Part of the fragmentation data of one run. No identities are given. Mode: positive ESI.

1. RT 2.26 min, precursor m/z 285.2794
148.879   35 | 190.895   32 | 198.930   41 | 206.884   34 | 217.947   33 | 225.917   31 |
233.901   45 | 234.951   38 | 239.937   35 | 242.900   59 | 245.146   37 | 250.909   38 |
251.906   91 | 251.947   37 | 252.936   51 | 255.047   37 | 260.913   73 | 260.951   44 |
261.916   100 | 263.919   40 | 265.867   42 | 266.919   42 | 268.109   40 | 269.919   76 |
270.923   40 | 272.905   36 | 282.938   41 | 285.277   49

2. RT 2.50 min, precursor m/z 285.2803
115.002   34 | 152.060   32 | 201.913   48 | 215.893   42 | 217.914   47 | 218.931   34 |
222.890   34 | 222.919   34 | 223.240   34 | 223.891   31 | 226.927   36 | 233.899   31 |
234.892   33 | 234.956   77 | 239.083   35 | 242.903   32 | 244.935   100 | 247.115   37 |
247.209   36 | 247.935   38 | 251.906   44 | 254.917   31 | 261.925   43 | 263.919   33 |
265.877   31 | 266.259   36 | 269.915   81 | 271.917   45

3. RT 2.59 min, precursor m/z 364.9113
110.069   51 | 129.148   48 | 133.040   58 | 185.124   53 | 193.947   48 | 225.167   51 |
253.877   51 | 254.933   52 | 261.121   48 | 275.141   69 | 297.894   48 | 302.893   50 |
306.890   50 | 310.875   64 | 318.875   58 | 319.888   92 | 320.903   56 | 328.905   53 |
330.885   100 | 332.888   54 | 335.867   52 | 336.914   50 | 338.394   54 | 339.224   52 |
344.177   50 | 349.154   54 | 362.196   65 | 363.244   63

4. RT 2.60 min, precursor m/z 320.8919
155.027   32 | 166.053   33 | 205.116   41 | 211.032   35 | 214.187   41 | 233.924   41 |
240.929   40 | 242.909   32 | 245.874   42 | 247.162   40 | 250.917   39 | 253.915   33 |
255.016   35 | 258.907   47 | 260.906   35 | 264.902   34 | 269.917   41 | 270.918   48 |
275.085   38 | 278.918   37 | 290.899   100 | 294.915   33 | 301.976   49 | 304.223   41 |
305.919   34 | 306.082   34 | 311.191   46 | 319.178   46

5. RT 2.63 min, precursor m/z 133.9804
106.964   69 | 124.977   98 | 132.167   53 | 133.982   100

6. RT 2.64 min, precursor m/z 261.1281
103.057   24 | 129.981   24 | 139.997   23 | 162.102   23 | 169.022   28 | 180.947   25 |
184.122   23 | 186.092   29 | 193.133   27 | 198.928   41 | 198.961   24 | 200.083   25 |
216.098   27 | 220.748   26 | 221.050   25 | 221.926   29 | 223.945   23 | 226.929   27 |
230.079   25 | 232.084   23 | 233.082   23 | 234.954   52 | 239.151   24 | 244.935   74 |
251.903   30 | 252.772   30 | 259.151   23 | 261.125   100

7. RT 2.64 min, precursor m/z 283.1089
136.007   28 | 141.091   29 | 166.980   28 | 171.104   29 | 172.074   27 | 179.094   29 |
193.947   37 | 194.942   29 | 198.939   29 | 224.893   28 | 227.768   29 | 234.949   29 |
243.086   29 | 245.099   29 | 247.806   29 | 252.035   33 | 252.749   28 | 252.927   27 |
254.187   36 | 255.740   29 | 257.090   31 | 260.917   53 | 262.957   31 | 262.989   34 |
269.915   83 | 270.926   33 | 272.137   38 | 283.105   100

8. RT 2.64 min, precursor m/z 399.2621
97.041   57 | 103.053   48 | 132.067   48 | 148.062   49 | 187.109   100 | 193.070   51 |
215.101   61 | 217.750   48 | 245.155   51 | 249.107   48 | 281.098   50 | 302.906   56 |
320.121   52 | 326.360   55 | 331.203   57 | 336.385   54 | 341.864   54 | 342.254   50 |
344.133   53 | 354.369   50 | 357.175   76 | 362.908   50 | 364.159   57 | 365.900   60 |
374.710   50 | 376.854   51 | 379.867   56 | 397.119   57

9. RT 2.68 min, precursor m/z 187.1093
94.980   35 | 103.955   29 | 119.975   29 | 120.962   32 | 121.951   37 | 126.967   33 |
128.149   39 | 133.979   44 | 134.981   35 | 136.950   40 | 137.941   42 | 141.124   36 |
142.983   100 | 143.985   35 | 154.955   43 | 156.062   44 | 162.008   40 | 162.979   48 |
166.956   41 | 168.048   44 | 168.923   31 | 174.979   33 | 175.082   41 | 177.050   45 |
180.059   60 | 183.047   39 | 184.974   39 | 185.068   35

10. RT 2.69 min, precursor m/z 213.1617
97.959   41 | 115.970   56 | 120.093   40 | 125.985   41 | 133.981   51 | 134.948   47 |
134.993   45 | 142.987   44 | 150.032   50 | 154.958   59 | 157.926   39 | 162.003   38 |
162.115   41 | 163.961   40 | 168.049   44 | 172.969   57 | 177.069   52 | 182.937   47 |
184.964   45 | 191.938   70 | 192.943   46 | 196.021   39 | 197.994   41 | 199.051   38 |
201.094   41 | 202.946   44 | 203.936   38 | 211.143   100

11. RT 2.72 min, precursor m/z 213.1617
106.962   26 | 114.108   26 | 115.967   22 | 124.972   20 | 125.987   29 | 138.127   21 |
140.065   22 | 142.985   25 | 144.000   20 | 146.055   28 | 150.048   18 | 153.077   32 |
161.060   22 | 164.926   21 | 166.957   21 | 167.057   18 | 168.048   24 | 172.967   22 |
173.934   18 | 174.945   24 | 177.057   24 | 182.939   18 | 194.906   41 | 195.952   18 |
196.094   18 | 198.138   22 | 200.945   35 | 211.146   100

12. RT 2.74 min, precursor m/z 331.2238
128.071   68 | 137.024   35 | 151.098   47 | 173.129   84 | 183.157   38 | 191.938   36 |
199.066   37 | 201.127   100 | 211.139   38 | 219.137   42 | 232.936   34 | 238.045   36 |
268.127   42 | 281.902   40 | 290.007   34 | 295.869   45 | 297.887   37 | 299.904   38 |
306.134   36 | 312.139   43 | 312.944   38 | 314.963   41 | 315.136   34 | 319.192   40 |
319.668   40 | 326.798   40 | 329.146   36 | 329.172   51

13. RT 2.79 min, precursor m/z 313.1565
120.080   47 | 135.083   29 | 147.057   34 | 182.977   31 | 196.153   33 | 198.057   57 |
200.198   37 | 207.218   37 | 237.144   34 | 255.880   30 | 258.897   48 | 266.104   30 |
269.137   30 | 276.911   100 | 277.912   36 | 279.693   38 | 281.739   36 | 284.090   35 |
288.962   38 | 290.038   30 | 294.919   89 | 295.979   37 | 296.126   30 | 296.294   36 |
297.778   32 | 300.920   30 | 307.145   34 | 313.152   52

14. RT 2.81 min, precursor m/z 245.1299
117.072   18 | 120.085   23 | 123.982   20 | 153.913   22 | 154.073   44 | 176.897   18 |
179.002   18 | 180.129   21 | 182.870   18 | 185.053   18 | 185.903   23 | 189.078   18 |
189.130   20 | 193.006   18 | 193.051   23 | 195.918   22 | 197.009   19 | 203.912   18 |
208.024   24 | 208.046   18 | 212.062   19 | 212.916   24 | 214.939   20 | 215.057   21 |
231.016   19 | 231.933   21 | 233.750   22 | 245.128   100

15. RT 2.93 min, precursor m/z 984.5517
161.056   28 | 357.229   43 | 387.164   33 | 396.225   25 | 411.122   43 | 457.304   24 |
463.727   27 | 511.763   26 | 522.109   33 | 543.238   23 | 567.222   38 | 631.279   45 |
637.429   33 | 753.109   35 | 753.972   30 | 807.278   23 | 824.137   34 | 860.309   44 |
891.571   32 | 919.732   26 | 921.536   28 | 938.215   28 | 943.980   25 | 968.539   27 |
970.136   33 | 982.186   23 | 982.497   29 | 984.542   100

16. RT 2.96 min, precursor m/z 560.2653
217.083   7 | 269.072   6 | 305.356   6 | 366.966   7 | 416.101   5 | 425.083   5 |
425.919   7 | 440.816   6 | 442.070   6 | 442.526   5 | 452.658   7 | 459.117   7 |
474.133   5 | 476.183   6 | 476.678   6 | 499.188   5 | 504.232   7 | 504.777   5 |
505.273   5 | 525.701   6 | 542.246   7 | 551.025   6 | 556.251   6 | 557.247   16 |
557.776   5 | 557.905   5 | 558.241   23 | 560.261   100

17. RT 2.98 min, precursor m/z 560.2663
141.099   15 | 155.085   17 | 173.088   15 | 193.114   17 | 197.065   17 | 205.056   17 |
236.003   17 | 243.102   16 | 257.100   15 | 305.210   16 | 323.081   15 | 339.189   15 |
344.739   18 | 375.100   20 | 402.018   21 | 404.902   15 | 433.476   15 | 439.164   18 |
449.819   17 | 469.303   16 | 469.980   18 | 480.843   15 | 481.864   19 | 484.811   16 |
488.536   17 | 508.497   15 | 558.252   20 | 560.266   100

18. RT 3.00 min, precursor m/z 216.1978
139.018   7 | 140.917   6 | 149.027   8 | 152.949   6 | 153.094   6 | 154.899   7 |
156.175   100 | 157.072   7 | 157.125   6 | 157.178   14 | 157.926   7 | 158.927   6 |
159.033   9 | 163.157   7 | 164.931   9 | 172.946   9 | 173.931   6 | 178.005   6 |
187.956   9 | 191.000   7 | 192.946   6 | 194.147   7 | 197.101   9 | 200.925   7 |
200.949   10 | 205.966   8 | 214.103   7 | 216.197   47

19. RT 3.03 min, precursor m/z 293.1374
105.068   16 | 116.932   20 | 133.978   16 | 142.988   16 | 159.120   18 | 181.860   20 |
193.078   17 | 202.946   19 | 210.036   21 | 215.894   18 | 221.923   16 | 223.062   15 |
225.000   22 | 229.085   16 | 231.070   16 | 231.905   15 | 240.094   24 | 248.960   25 |
253.139   17 | 254.943   19 | 260.920   20 | 264.167   22 | 268.898   17 | 272.951   18 |
279.902   23 | 287.105   20 | 291.109   18 | 293.136   100

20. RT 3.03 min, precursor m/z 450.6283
159.085   32 | 174.065   33 | 180.051   29 | 182.967   29 | 208.959   38 | 216.967   28 |
218.079   27 | 220.178   30 | 222.021   47 | 289.033   30 | 304.120   32 | 334.080   31 |
336.659   33 | 337.146   30 | 343.142   29 | 350.661   30 | 355.063   28 | 362.075   30 |
401.660   43 | 402.158   100 | 404.854   34 | 420.110   28 | 423.419   30 | 427.871   32 |
434.863   30 | 440.223   33 | 442.121   48 | 443.122   62

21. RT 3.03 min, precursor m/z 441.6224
109.997   69 | 175.870   85 | 252.927   64 | 264.908   74 | 271.916   81 | 280.072   84 |
281.992   69 | 292.064   77 | 297.178   64 | 299.211   70 | 337.122   75 | 347.110   77 |
352.657   70 | 354.883   70 | 358.967   78 | 360.167   66 | 379.872   100 | 381.459   69 |
399.366   66 | 399.867   71 | 400.217   70 | 401.133   85 | 416.182   84 | 420.090   66 |
424.824   69 | 426.852   77 | 430.137   77 | 431.136   81

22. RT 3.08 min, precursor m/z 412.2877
119.099   40 | 139.112   35 | 171.112   35 | 187.114   42 | 193.067   38 | 250.157   36 |
250.179   44 | 251.070   40 | 259.821   36 | 267.043   37 | 269.186   48 | 313.113   40 |
318.166   36 | 319.245   42 | 323.063   38 | 337.256   41 | 344.687   42 | 348.041   38 |
354.003   57 | 358.864   37 | 361.708   48 | 363.660   47 | 369.886   38 | 373.337   40 |
378.867   53 | 384.866   36 | 397.961   44 | 412.291   100

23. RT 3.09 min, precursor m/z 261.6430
98.957   47 | 113.985   35 | 154.061   42 | 180.948   100 | 182.104   39 | 183.118   40 |
193.120   39 | 198.959   49 | 199.091   36 | 202.955   46 | 203.933   42 | 210.094   38 |
221.145   53 | 226.127   46 | 230.077   38 | 230.098   41 | 230.934   52 | 232.130   42 |
236.949   60 | 240.914   46 | 241.087   61 | 241.117   38 | 244.932   56 | 245.924   42 |
246.175   40 | 252.102   37 | 252.851   39 | 254.921   42

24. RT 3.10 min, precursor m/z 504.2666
130.079   18 | 152.055   21 | 197.129   17 | 246.066   23 | 255.948   18 | 265.203   18 |
273.218   17 | 277.900   23 | 307.048   21 | 311.120   17 | 327.958   18 | 355.674   18 |
367.127   26 | 379.202   19 | 390.824   18 | 408.835   25 | 413.290   18 | 422.054   19 |
423.825   21 | 431.496   18 | 442.129   20 | 465.279   58 | 466.268   20 | 466.894   18 |
474.151   18 | 487.333   18 | 496.079   21 | 504.263   100

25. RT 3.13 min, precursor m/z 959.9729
342.837   43 | 365.893   45 | 386.175   37 | 399.129   43 | 418.979   35 | 449.153   35 |
464.285   35 | 465.280   37 | 545.270   42 | 620.164   45 | 626.331   100 | 662.682   32 |
676.345   38 | 729.130   48 | 736.673   54 | 757.384   45 | 784.716   39 | 797.026   48 |
812.435   37 | 831.096   47 | 833.678   40 | 856.627   32 | 893.414   53 | 900.645   32 |
907.565   51 | 908.398   51 | 956.188   44 | 959.960   70

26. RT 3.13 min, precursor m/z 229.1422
97.994   12 | 117.930   12 | 119.058   4 | 120.949   3 | 125.990   13 | 156.176   12 |
167.953   9 | 168.932   14 | 168.960   12 | 170.199   12 | 171.206   6 | 172.194   13 |
174.927   17 | 174.969   15 | 176.076   17 | 181.070   4 | 185.965   10 | 189.946   16 |
191.939   14 | 194.915   30 | 205.011   8 | 208.943   14 | 210.989   14 | 212.922   20 |
213.095   11 | 215.944   12 | 226.992   10 | 229.143   100

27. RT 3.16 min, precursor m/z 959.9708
132.058   39 | 273.086   52 | 399.204   47 | 431.111   77 | 469.937   39 | 482.297   42 |
554.865   55 | 592.126   45 | 606.277   53 | 681.345   55 | 692.359   100 | 713.701   62 |
728.431   47 | 764.692   39 | 841.754   45 | 849.063   48 | 852.283   45 | 854.212   62 |
881.397   67 | 888.100   44 | 888.817   84 | 893.068   56 | 902.358   55 | 909.566   48 |
916.254   41 | 926.215   66 | 944.268   59 | 954.840   73

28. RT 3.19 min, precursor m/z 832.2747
138.140   28 | 159.085   31 | 179.095   30 | 198.068   24 | 205.151   30 | 209.970   46 |
210.957   69 | 211.963   60 | 219.112   22 | 266.111   22 | 278.148   22 | 328.155   27 |
329.139   39 | 346.177   24 | 365.189   23 | 388.037   26 | 442.229   24 | 445.243   100 |
446.243   36 | 449.330   24 | 459.271   28 | 486.117   27 | 701.664   26 | 703.219   24 |
734.191   26 | 813.287   24 | 815.238   29 | 830.269   36

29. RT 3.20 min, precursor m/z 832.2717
102.042   49 | 127.091   38 | 208.963   91 | 210.959   77 | 212.063   34 | 214.128   35 |
215.109   34 | 266.131   38 | 303.009   43 | 304.006   38 | 305.007   44 | 346.173   36 |
360.169   37 | 361.059   35 | 395.164   34 | 445.244   100 | 446.237   66 | 447.240   35 |
459.111   46 | 459.253   38 | 485.118   40 | 510.279   36 | 511.237   33 | 552.021   45 |
715.664   38 | 813.249   36 | 815.242   40 | 830.264   39

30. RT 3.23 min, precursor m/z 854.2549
107.964   53 | 186.992   67 | 189.806   45 | 208.964   52 | 229.115   47 | 283.136   57 |
360.186   55 | 443.087   56 | 445.913   65 | 452.201   52 | 528.107   63 | 584.086   48 |
607.739   48 | 655.186   53 | 655.848   48 | 657.704   52 | 665.203   43 | 709.229   45 |
712.262   45 | 736.834   54 | 740.135   53 | 753.187   67 | 755.183   63 | 760.677   54 |
851.517   47 | 851.743   47 | 852.262   47 | 854.253   100

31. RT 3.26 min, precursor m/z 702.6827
209.967   69 | 210.085   80 | 252.080   69 | 269.052   78 | 285.100   72 | 359.054   74 |
369.057   89 | 372.987   69 | 399.128   88 | 418.200   66 | 506.151   98 | 518.730   68 |
528.815   74 | 534.078   66 | 540.075   100 | 548.073   83 | 562.220   69 | 590.495   71 |
602.137   82 | 623.728   71 | 623.986   77 | 643.735   92 | 646.529   71 | 659.188   77 |
663.269   72 | 679.165   75 | 683.771   68 | 699.383   86

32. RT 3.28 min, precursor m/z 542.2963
101.071   43 | 133.851   47 | 156.099   40 | 184.079   44 | 185.135   43 | 210.979   39 |
212.096   45 | 222.031   52 | 224.088   40 | 279.117   40 | 285.079   44 | 398.277   46 |
416.818   52 | 442.135   48 | 446.058   52 | 446.861   97 | 447.542   40 | 451.140   41 |
464.871   51 | 469.086   44 | 473.936   49 | 482.888   40 | 498.494   100 | 509.267   40 |
510.003   44 | 514.301   47 | 522.757   45 | 525.273   87

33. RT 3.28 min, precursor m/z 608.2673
189.023   23 | 223.068   23 | 341.066   23 | 393.137   24 | 402.160   24 | 411.330   28 |
442.111   24 | 443.123   24 | 471.126   25 | 475.188   50 | 478.855   25 | 487.467   23 |
493.216   37 | 494.195   26 | 534.629   24 | 536.792   24 | 544.205   23 | 546.392   29 |
557.894   27 | 560.551   24 | 567.237   84 | 571.191   31 | 572.078   23 | 583.208   25 |
585.251   100 | 586.252   44 | 589.818   29 | 591.809   25

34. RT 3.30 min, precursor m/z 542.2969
166.089   65 | 171.011   53 | 184.957   83 | 214.027   59 | 218.020   50 | 220.075   52 |
224.073   58 | 253.130   52 | 269.006   60 | 276.081   49 | 309.197   53 | 361.091   50 |
371.015   53 | 378.136   50 | 387.010   60 | 422.163   50 | 430.846   57 | 443.125   53 |
454.822   49 | 464.863   72 | 477.007   59 | 480.502   56 | 491.591   55 | 498.492   53 |
501.073   55 | 507.511   75 | 508.253   61 | 525.268   100

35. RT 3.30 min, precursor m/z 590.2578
181.117   18 | 191.074   16 | 191.999   16 | 268.070   16 | 283.092   16 | 324.057   16 |
394.097   16 | 396.154   16 | 427.661   16 | 447.261   18 | 459.129   17 | 475.188   25 |
493.196   59 | 511.214   40 | 512.211   23 | 531.219   33 | 538.036   18 | 540.782   18 |
542.087   17 | 542.986   18 | 549.227   23 | 566.638   17 | 567.073   21 | 567.236   100 |
568.237   59 | 584.127   17 | 585.245   71 | 586.250   48

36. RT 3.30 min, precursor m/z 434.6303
179.081   13 | 206.040   13 | 208.969   16 | 210.960   27 | 251.183   14 | 269.048   15 |
271.759   14 | 284.050   15 | 296.101   13 | 310.072   13 | 316.037   13 | 325.663   18 |
331.702   17 | 342.850   13 | 350.882   27 | 364.117   13 | 378.874   15 | 393.378   13 |
396.172   14 | 396.870   13 | 404.689   14 | 413.030   15 | 416.863   14 | 417.062   13 |
425.124   16 | 431.899   15 | 432.280   100 | 432.886   15

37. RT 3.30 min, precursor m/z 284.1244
101.977   38 | 125.054   43 | 162.008   50 | 198.118   45 | 206.054   49 | 211.107   41 |
215.896   53 | 217.947   43 | 225.935   47 | 226.923   78 | 240.234   73 | 242.135   64 |
242.903   56 | 243.908   41 | 244.754   51 | 244.897   42 | 244.935   66 | 245.933   38 |
249.186   54 | 258.208   37 | 260.914   100 | 263.095   51 | 269.913   55 | 271.904   49 |
272.133   42 | 272.918   40 | 275.124   40 | 282.075   38

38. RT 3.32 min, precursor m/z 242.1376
110.975   49 | 124.994   49 | 142.161   52 | 146.835   60 | 156.074   51 | 158.945   73 |
160.990   65 | 162.936   54 | 169.074   68 | 181.142   65 | 184.031   54 | 189.083   60 |
189.138   55 | 196.097   57 | 196.939   48 | 200.933   82 | 203.757   62 | 205.085   65 |
210.914   48 | 224.130   54 | 230.928   100 | 231.100   74 | 231.130   55 | 233.121   62 |
233.167   55 | 239.933   60 | 240.239   46 | 242.138   71

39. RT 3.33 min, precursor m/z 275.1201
133.102   13 | 134.946   11 | 180.947   38 | 185.870   12 | 198.927   37 | 212.916   12 |
214.917   20 | 216.133   14 | 216.941   32 | 216.971   21 | 220.899   13 | 232.924   11 |
234.137   12 | 234.953   100 | 235.950   18 | 238.079   11 | 242.897   13 | 250.943   11 |
251.096   12 | 252.960   44 | 253.164   11 | 253.769   15 | 256.116   12 | 257.971   32 |
258.964   16 | 261.890   13 | 264.109   12 | 269.916   15

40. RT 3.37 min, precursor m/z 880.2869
210.960   12 | 359.281   12 | 373.306   27 | 391.119   11 | 395.295   12 | 408.163   12 |
556.094   14 | 617.907   11 | 653.166   15 | 678.192   13 | 680.177   15 | 689.156   17 |
700.480   15 | 706.129   12 | 706.176   19 | 725.170   13 | 750.166   18 | 751.188   13 |
752.177   22 | 753.166   12 | 753.206   15 | 767.205   42 | 768.225   15 | 769.195   31 |
770.206   31 | 795.589   14 | 878.289   18 | 880.286   100

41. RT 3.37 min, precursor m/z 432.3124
103.943   27 | 185.960   26 | 208.958   100 | 211.148   25 | 211.955   28 | 222.117   47 |
238.110   27 | 244.994   34 | 248.120   33 | 288.885   25 | 296.164   28 | 296.195   30 |
296.870   25 | 301.210   25 | 303.250   26 | 318.745   25 | 340.366   28 | 348.854   29 |
369.723   44 | 371.120   28 | 373.407   30 | 386.855   36 | 390.859   25 | 394.867   26 |
396.871   28 | 400.923   33 | 414.853   28 | 415.292   29

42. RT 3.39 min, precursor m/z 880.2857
306.992   15 | 365.130   14 | 408.141   16 | 410.166   13 | 449.119   16 | 521.275   16 |
598.226   14 | 609.139   14 | 636.124   18 | 654.158   13 | 655.154   13 | 678.203   14 |
723.214   13 | 749.181   16 | 750.174   22 | 751.167   15 | 752.166   16 | 753.191   19 |
767.194   15 | 768.197   27 | 769.192   43 | 770.194   22 | 777.250   13 | 837.262   13 |
862.276   14 | 877.286   14 | 878.285   14 | 880.284   100

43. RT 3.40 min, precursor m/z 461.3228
115.062   47 | 116.076   59 | 150.126   60 | 165.086   58 | 204.073   48 | 210.961   89 |
216.066   48 | 265.122   47 | 271.108   53 | 285.085   65 | 298.025   47 | 305.015   47 |
323.102   61 | 348.230   48 | 378.455   67 | 388.837   53 | 393.316   55 | 394.193   49 |
404.039   51 | 409.329   70 | 424.845   71 | 426.753   51 | 433.121   84 | 441.113   100 |
442.125   57 | 450.133   59 | 451.132   53 | 451.293   53

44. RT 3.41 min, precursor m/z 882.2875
336.323   23 | 366.147   20 | 391.153   26 | 443.199   23 | 476.760   26 | 503.209   22 |
521.127   27 | 554.101   31 | 576.505   23 | 598.222   100 | 635.150   20 | 637.179   23 |
662.174   21 | 675.889   20 | 750.178   27 | 767.198   45 | 767.630   24 | 768.739   21 |
769.209   27 | 770.214   44 | 780.674   20 | 788.350   20 | 788.965   20 | 866.854   25 |
868.189   24 | 878.752   25 | 880.279   78 | 882.283   93

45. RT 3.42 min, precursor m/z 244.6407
95.084   44 | 105.067   34 | 138.018   38 | 142.017   57 | 153.065   57 | 176.836   52 |
176.905   51 | 185.903   61 | 187.122   43 | 193.941   67 | 195.905   58 | 198.144   57 |
198.928   39 | 200.948   60 | 212.923   63 | 215.140   60 | 219.099   63 | 221.011   66 |
222.938   53 | 230.934   35 | 231.934   53 | 237.959   49 | 239.941   100 | 242.023   49 |
242.287   46

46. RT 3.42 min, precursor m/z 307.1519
129.024   39 | 134.939   42 | 135.078   37 | 164.002   33 | 178.153   35 | 194.108   46 |
219.108   39 | 222.908   33 | 227.123   37 | 245.146   38 | 247.907   41 | 250.922   64 |
266.029   44 | 272.147   37 | 274.224   46 | 274.923   46 | 276.131   34 | 279.124   47 |
281.128   35 | 282.928   49 | 285.127   43 | 289.214   100 | 289.266   37 | 292.880   38 |
293.135   40 | 304.946   53 | 305.164   46 | 305.278   46

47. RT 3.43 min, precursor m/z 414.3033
96.084   51 | 135.120   44 | 145.105   57 | 172.016   45 | 189.157   50 | 215.184   55 |
245.935   61 | 296.143   59 | 335.663   52 | 340.266   45 | 347.852   48 | 356.873   49 |
358.854   59 | 362.034   44 | 366.692   48 | 367.210   49 | 368.866   44 | 368.946   65 |
371.844   46 | 371.896   58 | 372.339   56 | 381.110   49 | 382.836   53 | 392.378   57 |
399.343   50 | 406.224   64 | 410.255   48 | 414.309   100

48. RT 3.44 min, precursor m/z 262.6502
136.123   34 | 147.115   29 | 153.090   35 | 164.974   35 | 180.950   79 | 182.934   31 |
185.943   37 | 198.954   36 | 216.075   43 | 219.942   40 | 220.161   29 | 226.921   31 |
226.941   34 | 230.934   32 | 244.945   49 | 245.139   57 | 246.934   36 | 248.126   33 |
248.923   37 | 253.142   31 | 254.145   100 | 261.120   33

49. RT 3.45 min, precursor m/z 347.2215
153.060   13 | 162.021   11 | 165.120   13 | 191.085   14 | 221.065   12 | 242.234   11 |
249.884   11 | 276.925   10 | 279.936   12 | 283.910   11 | 288.155   21 | 299.900   11 |
300.065   14 | 307.243   15 | 307.755   12 | 308.129   12 | 308.904   11 | 309.828   15 |
311.890   14 | 314.738   11 | 317.117   15 | 327.403   13 | 327.896   16 | 328.026   13 |
329.902   13 | 333.056   14 | 340.906   14 | 347.222   100

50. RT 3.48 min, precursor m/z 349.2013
152.109   17 | 220.893   22 | 236.905   17 | 239.933   20 | 262.141   18 | 265.086   20 |
270.061   21 | 281.892   19 | 284.053   21 | 286.937   19 | 290.890   23 | 292.883   19 |
293.871   22 | 298.049   19 | 298.901   21 | 299.185   20 | 299.896   20 | 301.914   21 |
305.926   19 | 307.256   19 | 309.946   20 | 310.903   26 | 321.866   19 | 328.869   26 |
329.888   43 | 330.886   24 | 347.218   47 | 349.199   100

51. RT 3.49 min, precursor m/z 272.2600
183.998   41 | 184.944   49 | 186.928   49 | 188.876   49 | 191.941   53 | 198.001   40 |
202.903   41 | 212.917   100 | 212.949   49 | 214.942   58 | 216.054   55 | 216.944   45 |
219.058   48 | 226.917   50 | 230.928   48 | 234.952   96 | 238.159   50 | 244.934   46 |
251.903   40 | 252.889   42 | 252.961   54 | 254.241   48 | 260.916   52 | 261.909   50 |
263.938   54 | 267.931   51 | 269.910   49 | 272.258   71

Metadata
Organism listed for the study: Montastraea annularis
Acquired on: maXis
Method: maXis
Study: M annularis microbial community isolates
